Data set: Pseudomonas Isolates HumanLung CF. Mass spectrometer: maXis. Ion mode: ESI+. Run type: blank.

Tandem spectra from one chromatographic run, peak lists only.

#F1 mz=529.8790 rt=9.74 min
521.3681 ... 1.00; 529.8810 ... 0.51; 395.2279 ... 0.45; 166.0888 ... 0.45; 133.0861 ... 0.42; 527.4012 ... 0.41; 513.3738 ... 0.37; 527.2964 ... 0.35; 521.8718 ... 0.33; 229.8241 ... 0.31; 320.6891 ... 0.29; 221.1393 ... 0.27; 527.3511 ... 0.27; 396.7293 ... 0.26

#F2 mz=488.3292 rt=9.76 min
488.3302 ... 1.00; 485.2917 ... 0.15; 485.8590 ... 0.13; 477.8393 ... 0.13; 351.1976 ... 0.10; 133.0828 ... 0.09; 477.3402 ... 0.09; 455.3228 ... 0.08; 485.7995 ... 0.08; 102.0684 ... 0.06; 352.1978 ... 0.06; 486.3470 ... 0.06; 144.0775 ... 0.06; 395.2246 ... 0.06

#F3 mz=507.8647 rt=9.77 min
499.3489 ... 1.00; 499.8603 ... 0.76; 173.0763 ... 0.58; 354.3856 ... 0.47; 500.3475 ... 0.47; 507.8647 ... 0.47; 102.0744 ... 0.43; 373.7434 ... 0.42; 221.1362 ... 0.41; 226.9644 ... 0.41; 199.1272 ... 0.40; 496.3190 ... 0.40; 505.8770 ... 0.40; 298.1701 ... 0.39

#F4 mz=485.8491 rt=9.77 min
477.3375 ... 1.00; 477.8363 ... 0.76; 481.2521 ... 0.72; 351.2016 ... 0.66; 210.1165 ... 0.61; 478.3332 ... 0.55; 455.2973 ... 0.53; 483.2668 ... 0.53; 319.1394 ... 0.51; 483.3575 ... 0.48; 135.0004 ... 0.47; 189.1080 ... 0.46; 373.9071 ... 0.46; 287.1696 ... 0.44

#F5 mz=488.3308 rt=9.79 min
488.3290 ... 1.00; 477.3373 ... 0.27; 477.8474 ... 0.17; 486.2938 ... 0.16; 351.2005 ... 0.14; 485.2869 ... 0.11; 188.0986 ... 0.09; 287.1798 ... 0.09; 150.9837 ... 0.09; 360.3284 ... 0.09; 477.2808 ... 0.09; 381.8087 ... 0.09; 485.7991 ... 0.09; 486.2367 ... 0.09

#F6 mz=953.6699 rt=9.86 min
953.6730 ... 1.00; 270.9784 ... 0.16; 338.3564 ... 0.11; 467.9163 ... 0.10; 575.8609 ... 0.10; 922.0197 ... 0.10; 949.7190 ... 0.10; 218.9198 ... 0.10; 226.9503 ... 0.10; 184.8881 ... 0.10; 749.8799 ... 0.09; 253.8141 ... 0.09; 532.9095 ... 0.09; 941.1063 ... 0.09

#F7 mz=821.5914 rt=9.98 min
821.5941 ... 1.00; 819.5120 ... 0.13; 818.6068 ... 0.10; 735.9376 ... 0.09; 329.2542 ... 0.09; 429.2445 ... 0.09; 483.3379 ... 0.08; 712.7833 ... 0.08; 601.2059 ... 0.08; 218.9552 ... 0.08; 434.4418 ... 0.08; 158.9590 ... 0.08; 803.6116 ... 0.08; 431.9158 ... 0.07

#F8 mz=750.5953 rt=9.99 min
413.2654 ... 1.00; 414.2674 ... 0.21; 709.3793 ... 0.14; 284.9455 ... 0.12; 282.1880 ... 0.10; 364.1001 ... 0.10; 361.3278 ... 0.10; 360.3177 ... 0.09; 683.4258 ... 0.09; 247.0198 ... 0.08; 747.5121 ... 0.08; 145.1040 ... 0.08; 189.0152 ... 0.08; 291.2336 ... 0.08

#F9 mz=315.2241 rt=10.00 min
315.2253 ... 1.00; 313.2083 ... 0.17; 313.1661 ... 0.06; 255.0295 ... 0.04; 86.9784 ... 0.04; 129.9885 ... 0.04; 272.9659 ... 0.04; 312.3159 ... 0.04; 203.9301 ... 0.04; 205.0882 ... 0.03; 295.7018 ... 0.03; 144.0846 ... 0.03; 213.1702 ... 0.03; 313.2712 ... 0.03

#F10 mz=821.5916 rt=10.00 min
821.5907 ... 1.00; 483.3855 ... 0.11; 214.9897 ... 0.10; 819.5697 ... 0.10; 103.0396 ... 0.09; 311.3057 ... 0.09; 792.8402 ... 0.09; 287.9608 ... 0.09; 253.0886 ... 0.09; 429.2400 ... 0.08; 818.5532 ... 0.08; 450.9178 ... 0.08; 786.5556 ... 0.08; 819.4724 ... 0.08

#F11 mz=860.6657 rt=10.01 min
860.6564 ... 1.00; 226.9554 ... 0.79; 857.6766 ... 0.68; 168.8824 ... 0.62; 582.1852 ... 0.62; 133.0897 ... 0.61; 313.2289 ... 0.61; 223.1289 ... 0.60; 202.9907 ... 0.58; 252.8861 ... 0.56; 631.9330 ... 0.56; 401.9416 ... 0.55; 856.6949 ... 0.55; 309.1714 ... 0.54

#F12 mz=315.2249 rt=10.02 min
315.2262 ... 1.00; 313.2028 ... 0.07; 312.3377 ... 0.06; 113.0974 ... 0.05; 184.8907 ... 0.05; 208.0191 ... 0.04; 270.1559 ... 0.04; 143.9437 ... 0.04; 217.2066 ... 0.04; 146.0665 ... 0.04; 252.8702 ... 0.04; 299.2878 ... 0.04; 107.9644 ... 0.03; 198.1665 ... 0.03

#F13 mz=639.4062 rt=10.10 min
639.4094 ... 1.00; 226.9495 ... 0.19; 265.9604 ... 0.18; 632.4486 ... 0.12; 339.2134 ... 0.11; 200.9492 ... 0.11; 570.3218 ... 0.11; 522.3204 ... 0.11; 270.9797 ... 0.11; 137.0974 ... 0.10; 170.0870 ... 0.10; 302.1381 ... 0.09; 556.8784 ... 0.09; 297.8888 ... 0.09

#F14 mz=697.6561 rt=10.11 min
360.3228 ... 1.00; 361.3251 ... 0.29; 347.1045 ... 0.10; 135.0202 ... 0.09; 260.9418 ... 0.08; 362.3362 ... 0.08; 694.8993 ... 0.08; 361.3677 ... 0.07; 607.3732 ... 0.07; 168.1283 ... 0.07; 490.0085 ... 0.07; 694.4116 ... 0.07; 308.8918 ... 0.07; 169.0480 ... 0.07

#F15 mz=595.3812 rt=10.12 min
595.3796 ... 1.00; 593.3488 ... 0.14; 136.0069 ... 0.13; 268.1746 ... 0.10; 239.0144 ... 0.10; 283.1780 ... 0.10; 295.1991 ... 0.10; 315.8332 ... 0.10; 363.3257 ... 0.10; 303.1106 ... 0.09; 362.9390 ... 0.09; 592.4080 ... 0.09; 249.2072 ... 0.09; 307.9552 ... 0.09

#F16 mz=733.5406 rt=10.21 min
733.5428 ... 1.00; 309.9966 ... 0.13; 226.9535 ... 0.10; 634.8828 ... 0.09; 586.9528 ... 0.08; 270.9786 ... 0.07; 365.1447 ... 0.07; 597.8683 ... 0.07; 314.0219 ... 0.07; 437.3203 ... 0.07; 455.3101 ... 0.07; 712.5970 ... 0.07; 139.1504 ... 0.07; 406.3296 ... 0.07

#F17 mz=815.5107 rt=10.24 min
815.5114 ... 1.00; 184.0703 ... 0.26; 226.9554 ... 0.19; 542.9180 ... 0.17; 183.7887 ... 0.12; 313.2045 ... 0.11; 367.9027 ... 0.11; 457.8483 ... 0.11; 363.9178 ... 0.11; 215.0511 ... 0.10; 419.0088 ... 0.10; 264.9716 ... 0.10; 638.0302 ... 0.10; 590.4965 ... 0.10

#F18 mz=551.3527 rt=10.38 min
551.3533 ... 1.00; 461.8457 ... 0.13; 529.4836 ... 0.12; 303.1589 ... 0.12; 128.9516 ... 0.11; 515.8240 ... 0.10; 535.4936 ... 0.10; 548.4818 ... 0.10; 405.4434 ... 0.09; 307.1141 ... 0.09; 271.2787 ... 0.09; 351.1471 ... 0.09; 389.1720 ... 0.09; 152.0443 ... 0.08

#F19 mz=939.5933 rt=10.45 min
939.5954 ... 1.00; 226.9528 ... 0.27; 242.9213 ... 0.11; 704.8842 ... 0.11; 140.0672 ... 0.11; 324.8998 ... 0.11; 799.8698 ... 0.10; 863.5571 ... 0.10; 362.9237 ... 0.09; 527.9876 ... 0.09; 802.9001 ... 0.09; 490.9256 ... 0.09; 509.2566 ... 0.09; 135.0062 ... 0.09

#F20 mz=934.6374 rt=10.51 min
226.9505 ... 1.00; 527.2944 ... 0.61; 749.4247 ... 0.45; 475.0140 ... 0.43; 184.0637 ... 0.41; 844.5374 ... 0.41; 583.3571 ... 0.39; 448.9340 ... 0.36; 485.1147 ... 0.36; 492.7125 ... 0.36; 934.6354 ... 0.36; 133.0873 ... 0.35; 176.0678 ... 0.35; 266.9669 ... 0.35

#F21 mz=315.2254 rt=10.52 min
315.2264 ... 1.00; 313.2067 ... 0.17; 173.0160 ... 0.03; 290.1747 ... 0.03; 259.1128 ... 0.03; 261.0830 ... 0.03; 97.0989 ... 0.03; 249.9156 ... 0.03; 279.2307 ... 0.02; 177.1149 ... 0.02; 232.1917 ... 0.02; 232.9746 ... 0.02; 246.1727 ... 0.02; 284.2100 ... 0.02

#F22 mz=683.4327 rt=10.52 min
683.4358 ... 1.00; 613.3345 ... 0.11; 226.9458 ... 0.10; 145.9607 ... 0.09; 255.1947 ... 0.09; 621.8499 ... 0.09; 634.1605 ... 0.09; 210.1856 ... 0.09; 322.1727 ... 0.09; 329.2430 ... 0.08; 249.9080 ... 0.08; 617.5457 ... 0.08; 265.9763 ... 0.08; 311.3301 ... 0.08

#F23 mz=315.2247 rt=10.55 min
315.2264 ... 1.00; 313.2115 ... 0.11; 191.8676 ... 0.04; 313.1653 ... 0.03; 122.0996 ... 0.03; 163.0918 ... 0.03; 245.0674 ... 0.03; 211.0055 ... 0.03; 303.7480 ... 0.03; 313.3648 ... 0.03; 177.1068 ... 0.03; 313.1074 ... 0.03; 93.0061 ... 0.03; 128.1147 ... 0.03

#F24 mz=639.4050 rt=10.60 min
639.4055 ... 1.00; 569.3129 ... 0.19; 637.3926 ... 0.13; 389.2624 ... 0.11; 563.5795 ... 0.11; 115.0867 ... 0.10; 300.9769 ... 0.09; 325.0612 ... 0.09; 635.4991 ... 0.09; 636.3736 ... 0.08; 156.0746 ... 0.08; 204.1489 ... 0.08; 514.8756 ... 0.08; 553.2937 ... 0.08

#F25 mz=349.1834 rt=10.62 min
349.1837 ... 1.00; 347.1696 ... 0.10; 255.7259 ... 0.08; 216.1934 ... 0.06; 203.1013 ... 0.05; 293.2333 ... 0.05; 259.7860 ... 0.04; 218.1662 ... 0.04

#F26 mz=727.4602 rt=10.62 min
727.4625 ... 1.00; 226.9522 ... 0.18; 527.9102 ... 0.10; 723.5012 ... 0.10; 339.0228 ... 0.10; 423.1895 ... 0.09; 319.2404 ... 0.09; 724.9885 ... 0.09; 664.4948 ... 0.09; 209.0450 ... 0.08; 511.3379 ... 0.08; 454.8431 ... 0.08; 597.3818 ... 0.08; 207.1392 ... 0.08

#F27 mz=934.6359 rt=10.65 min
934.6362 ... 1.00; 415.1660 ... 0.88; 661.4036 ... 0.72; 805.4672 ... 0.69; 362.9274 ... 0.68; 715.3077 ... 0.67; 385.1006 ... 0.65; 471.2336 ... 0.65; 627.0456 ... 0.62; 731.4138 ... 0.62; 445.8073 ... 0.59; 647.9180 ... 0.58; 722.2905 ... 0.58; 711.3222 ... 0.57

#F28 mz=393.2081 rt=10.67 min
393.2102 ... 1.00; 390.1892 ... 0.11; 135.0039 ... 0.10; 391.1999 ... 0.10; 350.7539 ... 0.10; 134.8190 ... 0.09; 226.9492 ... 0.09; 184.8906 ... 0.09; 345.3604 ... 0.09; 167.0001 ... 0.09; 168.1101 ... 0.09; 61.0347 ... 0.08; 375.1890 ... 0.08; 386.3392 ... 0.08

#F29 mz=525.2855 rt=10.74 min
525.2856 ... 1.00; 283.2635 ... 0.14; 252.8726 ... 0.12; 304.9807 ... 0.11; 231.0775 ... 0.11; 523.2902 ... 0.10; 200.1180 ... 0.10; 472.2691 ... 0.09; 193.2013 ... 0.09; 455.2336 ... 0.09; 507.4401 ... 0.09; 522.5842 ... 0.09; 311.2040 ... 0.08; 516.3443 ... 0.08

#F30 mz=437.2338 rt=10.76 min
437.2375 ... 1.00; 184.8873 ... 0.12; 301.0083 ... 0.09; 406.2295 ... 0.07; 233.9203 ... 0.07; 243.2349 ... 0.07; 315.1512 ... 0.07; 435.7034 ... 0.07; 115.0740 ... 0.07; 371.1691 ... 0.07; 172.9953 ... 0.06; 297.8271 ... 0.06; 323.1702 ... 0.06; 149.0199 ... 0.06

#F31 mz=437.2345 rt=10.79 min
437.2367 ... 1.00; 424.7667 ... 0.12; 149.0271 ... 0.11; 200.2503 ... 0.11; 110.0355 ... 0.10; 435.2961 ... 0.10; 381.2993 ... 0.10; 130.0294 ... 0.10; 435.3252 ... 0.10; 195.1198 ... 0.10; 158.9664 ... 0.09; 184.8915 ... 0.09; 367.8643 ... 0.09; 214.9459 ... 0.09

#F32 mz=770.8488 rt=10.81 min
226.9499 ... 1.00; 158.9639 ... 0.53; 767.5436 ... 0.51; 430.9172 ... 0.50; 498.8988 ... 0.47; 195.0030 ... 0.36; 441.2899 ... 0.36; 566.8803 ... 0.36; 744.1586 ... 0.31; 566.9127 ... 0.30; 244.7451 ... 0.26; 766.5357 ... 0.25; 362.9265 ... 0.25; 391.0112 ... 0.24

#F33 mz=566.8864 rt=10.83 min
430.9142 ... 1.00; 362.9259 ... 0.68; 226.9504 ... 0.49; 565.3599 ... 0.38; 158.9632 ... 0.21; 498.9035 ... 0.19; 294.9375 ... 0.17; 565.3451 ... 0.16; 225.7818 ... 0.13; 365.1102 ... 0.12; 428.9719 ... 0.12; 331.2461 ... 0.11; 441.2968 ... 0.11; 529.8087 ... 0.11

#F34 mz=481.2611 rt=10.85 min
441.2978 ... 1.00; 481.2615 ... 0.82; 442.2976 ... 0.28; 479.2597 ... 0.08; 254.1469 ... 0.06; 331.1447 ... 0.06; 416.4708 ... 0.05; 182.0931 ... 0.05; 439.4693 ... 0.05; 449.7481 ... 0.05; 477.2978 ... 0.05; 311.2038 ... 0.05; 315.1633 ... 0.05; 354.2056 ... 0.05

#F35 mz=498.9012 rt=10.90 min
226.9521 ... 1.00; 294.9386 ... 0.40; 455.3054 ... 0.30; 362.9283 ... 0.27; 463.2817 ... 0.26; 497.2394 ... 0.25; 485.3469 ... 0.24; 129.9863 ... 0.19; 158.9637 ... 0.16; 459.2285 ... 0.15; 376.0916 ... 0.12; 458.9324 ... 0.12; 184.9070 ... 0.12; 298.9785 ... 0.11

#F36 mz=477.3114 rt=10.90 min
270.9767 ... 1.00; 477.3103 ... 0.75; 459.2966 ... 0.61; 135.0030 ... 0.53; 363.1513 ... 0.38; 226.9509 ... 0.36; 165.0007 ... 0.33; 277.1369 ... 0.33; 374.7693 ... 0.30; 311.2882 ... 0.30; 475.5435 ... 0.30; 475.3046 ... 0.28; 347.0970 ... 0.27; 433.3266 ... 0.27

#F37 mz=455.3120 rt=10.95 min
455.3116 ... 1.00; 175.0160 ... 0.16; 453.2413 ... 0.13; 315.1660 ... 0.12; 199.1003 ... 0.10; 217.1099 ... 0.10; 452.2598 ... 0.10; 249.9111 ... 0.10; 453.3103 ... 0.10; 162.0163 ... 0.10; 395.2283 ... 0.09; 53.9359 ... 0.08; 274.8164 ... 0.08; 329.1599 ... 0.08

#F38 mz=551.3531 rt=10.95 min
551.3549 ... 1.00; 481.2620 ... 0.22; 549.3358 ... 0.11; 122.1019 ... 0.10; 372.8957 ... 0.10; 548.3700 ... 0.10; 291.3215 ... 0.09; 540.3021 ... 0.09; 329.2538 ... 0.09; 386.8596 ... 0.09; 87.0786 ... 0.09; 199.0960 ... 0.09; 241.1940 ... 0.08; 478.0980 ... 0.08

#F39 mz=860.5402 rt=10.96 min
441.2982 ... 1.00; 860.5374 ... 0.40; 442.2995 ... 0.36; 858.6437 ... 0.15; 443.2992 ... 0.15; 270.9839 ... 0.13; 265.9615 ... 0.12; 857.6688 ... 0.11; 184.0746 ... 0.10; 271.1149 ... 0.10; 590.4041 ... 0.10; 362.9361 ... 0.09; 438.8608 ... 0.09; 581.3165 ... 0.09

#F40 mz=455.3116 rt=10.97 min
455.3133 ... 1.00; 371.1641 ... 0.08; 453.2981 ... 0.08; 453.2260 ... 0.07; 452.2755 ... 0.06; 312.9511 ... 0.05; 453.7930 ... 0.05; 452.5156 ... 0.05; 236.9734 ... 0.05; 388.9370 ... 0.05; 437.4079 ... 0.05; 239.1438 ... 0.05; 390.1780 ... 0.05; 123.0934 ... 0.04

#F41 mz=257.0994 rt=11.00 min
257.0995 ... 1.00; 255.1587 ... 0.12; 239.1537 ... 0.12; 164.1687 ... 0.08; 120.0856 ... 0.06; 186.1322 ... 0.06; 214.1564 ... 0.06; 116.9126 ... 0.05; 255.1147 ... 0.05; 54.9873 ... 0.05; 57.8884 ... 0.05; 174.9953 ... 0.05; 248.9971 ... 0.05; 104.9816 ... 0.05

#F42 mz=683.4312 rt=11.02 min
683.4361 ... 1.00; 679.4700 ... 0.11; 663.4631 ... 0.07; 246.0295 ... 0.07; 158.9638 ... 0.06; 232.9142 ... 0.06; 663.4119 ... 0.06; 520.0042 ... 0.06; 555.3491 ... 0.06; 185.1535 ... 0.06; 455.3113 ... 0.06; 330.2478 ... 0.06; 554.3883 ... 0.05; 620.3730 ... 0.05

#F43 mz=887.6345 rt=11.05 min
455.3144 ... 1.00; 456.3195 ... 0.28; 457.3227 ... 0.12; 816.5037 ... 0.12; 471.2842 ... 0.10; 158.9663 ... 0.10; 270.9970 ... 0.09; 457.2630 ... 0.09; 325.2334 ... 0.08; 362.8819 ... 0.08; 753.4742 ... 0.08; 702.9044 ... 0.08; 268.9602 ... 0.08; 448.9636 ... 0.08

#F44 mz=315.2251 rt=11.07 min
315.2253 ... 1.00; 313.2118 ... 0.14; 247.1132 ... 0.07; 126.1003 ... 0.06; 150.8347 ... 0.05; 251.1297 ... 0.05; 167.1029 ... 0.05; 220.1784 ... 0.05; 168.0972 ... 0.04; 296.3006 ... 0.04; 102.0944 ... 0.04; 257.1925 ... 0.04; 312.3630 ... 0.04; 312.8696 ... 0.04

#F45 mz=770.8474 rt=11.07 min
226.9506 ... 1.00; 158.9641 ... 0.47; 566.8914 ... 0.37; 767.6377 ... 0.33; 634.8777 ... 0.27; 767.5448 ... 0.25; 284.3038 ... 0.23; 768.6053 ... 0.23; 122.0987 ... 0.22; 498.9023 ... 0.21; 767.4561 ... 0.21; 195.0985 ... 0.20; 355.2622 ... 0.19; 362.9297 ... 0.19

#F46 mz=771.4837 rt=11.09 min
771.4858 ... 1.00; 226.9512 ... 0.35; 430.9140 ... 0.22; 634.8708 ... 0.12; 768.5378 ... 0.09; 498.9102 ... 0.09; 294.9341 ... 0.08; 767.6357 ... 0.08; 343.7983 ... 0.08; 499.9145 ... 0.07; 565.1348 ... 0.07; 566.8839 ... 0.07; 437.2037 ... 0.07; 362.9287 ... 0.07

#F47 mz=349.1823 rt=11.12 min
349.1831 ... 1.00; 347.1617 ... 0.11; 160.1366 ... 0.09; 83.9855 ... 0.06; 347.2571 ... 0.06; 142.1281 ... 0.05; 203.1353 ... 0.05; 181.1199 ... 0.05; 112.1115 ... 0.05; 213.0134 ... 0.04; 220.2199 ... 0.04; 235.2794 ... 0.04; 321.3234 ... 0.04; 334.3387 ... 0.04

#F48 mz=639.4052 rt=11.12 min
639.4078 ... 1.00; 569.3120 ... 0.10; 637.3964 ... 0.09; 591.2894 ... 0.07; 637.3454 ... 0.07; 635.4692 ... 0.07; 637.2360 ... 0.06; 200.1236 ... 0.06; 284.2634 ... 0.06; 405.1272 ... 0.06; 637.6780 ... 0.06; 219.1199 ... 0.06; 451.3067 ... 0.06; 200.9548 ... 0.05

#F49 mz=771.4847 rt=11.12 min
771.4807 ... 1.00; 226.9522 ... 0.46; 566.8892 ... 0.21; 362.9237 ... 0.17; 620.9425 ... 0.14; 430.9084 ... 0.12; 768.6295 ... 0.11; 158.9649 ... 0.10; 469.9197 ... 0.10; 685.3942 ... 0.10; 105.8783 ... 0.09; 247.2135 ... 0.09; 385.9173 ... 0.09; 159.9765 ... 0.09

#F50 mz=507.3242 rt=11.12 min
507.3282 ... 1.00; 437.2315 ... 0.20; 441.2962 ... 0.20; 155.0687 ... 0.18; 505.2950 ... 0.15; 439.0903 ... 0.14; 158.9639 ... 0.11; 284.0324 ... 0.10; 466.4884 ... 0.10; 505.2327 ... 0.10; 226.2126 ... 0.10; 226.9494 ... 0.10; 343.8242 ... 0.10; 421.2475 ... 0.10

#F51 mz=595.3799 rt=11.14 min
595.3799 ... 1.00; 216.9225 ... 0.11; 525.2828 ... 0.08; 529.3420 ... 0.08; 554.3458 ... 0.07; 242.9339 ... 0.07; 554.5051 ... 0.07; 174.0887 ... 0.07; 552.9927 ... 0.07; 315.1865 ... 0.06; 576.8114 ... 0.06; 459.9153 ... 0.06; 158.9666 ... 0.06; 171.0641 ... 0.06

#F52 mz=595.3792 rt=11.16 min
595.3801 ... 1.00; 525.2877 ... 0.16; 593.3660 ... 0.13; 509.2768 ... 0.11; 462.8553 ... 0.07; 230.1105 ... 0.07; 335.9741 ... 0.06; 235.0260 ... 0.06; 447.2073 ... 0.06; 325.0774 ... 0.06; 259.1128 ... 0.06; 469.9366 ... 0.06; 413.1963 ... 0.06; 459.8979 ... 0.05

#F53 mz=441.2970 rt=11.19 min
441.2974 ... 1.00; 438.2391 ... 0.15; 439.3491 ... 0.09; 375.2971 ... 0.08; 438.4941 ... 0.08; 360.6567 ... 0.08; 302.0133 ... 0.08; 134.0209 ... 0.07; 203.1239 ... 0.07; 372.8842 ... 0.07; 304.2859 ... 0.07; 224.1613 ... 0.07; 265.9601 ... 0.06; 355.2387 ... 0.06

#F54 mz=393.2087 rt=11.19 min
393.2107 ... 1.00; 391.1892 ... 0.14; 158.9638 ... 0.12; 389.2270 ... 0.08; 259.1288 ... 0.06; 391.3024 ... 0.06; 176.0652 ... 0.05; 270.1396 ... 0.05; 390.2561 ... 0.05; 120.0069 ... 0.05; 278.8718 ... 0.05; 391.6567 ... 0.05; 307.8084 ... 0.05; 390.3387 ... 0.05

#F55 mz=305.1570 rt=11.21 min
305.1585 ... 1.00; 303.1047 ... 0.15; 266.1226 ... 0.04; 191.1382 ... 0.04; 303.1660 ... 0.03; 133.0759 ... 0.03; 134.8561 ... 0.03; 263.1190 ... 0.03; 129.9931 ... 0.03; 226.9285 ... 0.03; 239.0390 ... 0.03; 251.7168 ... 0.03; 149.0247 ... 0.03; 199.9745 ... 0.03

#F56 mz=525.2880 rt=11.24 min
525.2875 ... 1.00; 455.3250 ... 0.17; 456.3134 ... 0.15; 523.4232 ... 0.11; 522.6055 ... 0.08; 231.0863 ... 0.08; 134.8744 ... 0.08; 316.9193 ... 0.08; 328.9252 ... 0.07; 301.2357 ... 0.07; 349.0158 ... 0.07; 523.5961 ... 0.07; 331.3836 ... 0.07; 455.2857 ... 0.07

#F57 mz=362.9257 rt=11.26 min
226.9526 ... 1.00; 158.9659 ... 0.57; 361.1478 ... 0.34; 305.1555 ... 0.13; 274.2624 ... 0.11; 360.2581 ... 0.09; 182.8940 ... 0.09; 226.8982 ... 0.09; 227.9574 ... 0.09; 361.2090 ... 0.09; 143.9818 ... 0.08; 90.9776 ... 0.08; 148.0739 ... 0.08; 174.0827 ... 0.08

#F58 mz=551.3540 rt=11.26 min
551.3547 ... 1.00; 481.2571 ... 0.35; 498.2801 ... 0.15; 549.3455 ... 0.12; 298.3441 ... 0.11; 549.4280 ... 0.11; 427.2179 ... 0.10; 173.0813 ... 0.10; 215.1033 ... 0.09; 454.8044 ... 0.09; 313.1864 ... 0.08; 184.1122 ... 0.08; 351.2943 ... 0.08; 549.2462 ... 0.08

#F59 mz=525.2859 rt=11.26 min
525.2852 ... 1.00; 523.5962 ... 0.21; 522.5920 ... 0.14; 523.2900 ... 0.10; 327.2072 ... 0.09; 193.2426 ... 0.08; 270.9805 ... 0.08; 381.3300 ... 0.07; 522.8063 ... 0.07; 522.2924 ... 0.07; 387.2156 ... 0.07; 411.2853 ... 0.07; 456.3417 ... 0.07; 492.3149 ... 0.07

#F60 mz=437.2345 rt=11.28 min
437.2366 ... 1.00; 371.1573 ... 0.10; 298.9748 ... 0.06; 368.4140 ... 0.06; 147.9530 ... 0.05; 298.8337 ... 0.05; 226.9533 ... 0.05; 435.2238 ... 0.05; 434.3211 ... 0.05; 435.2088 ... 0.05; 201.1071 ... 0.04; 255.0517 ... 0.04; 300.9597 ... 0.04; 131.0090 ... 0.04
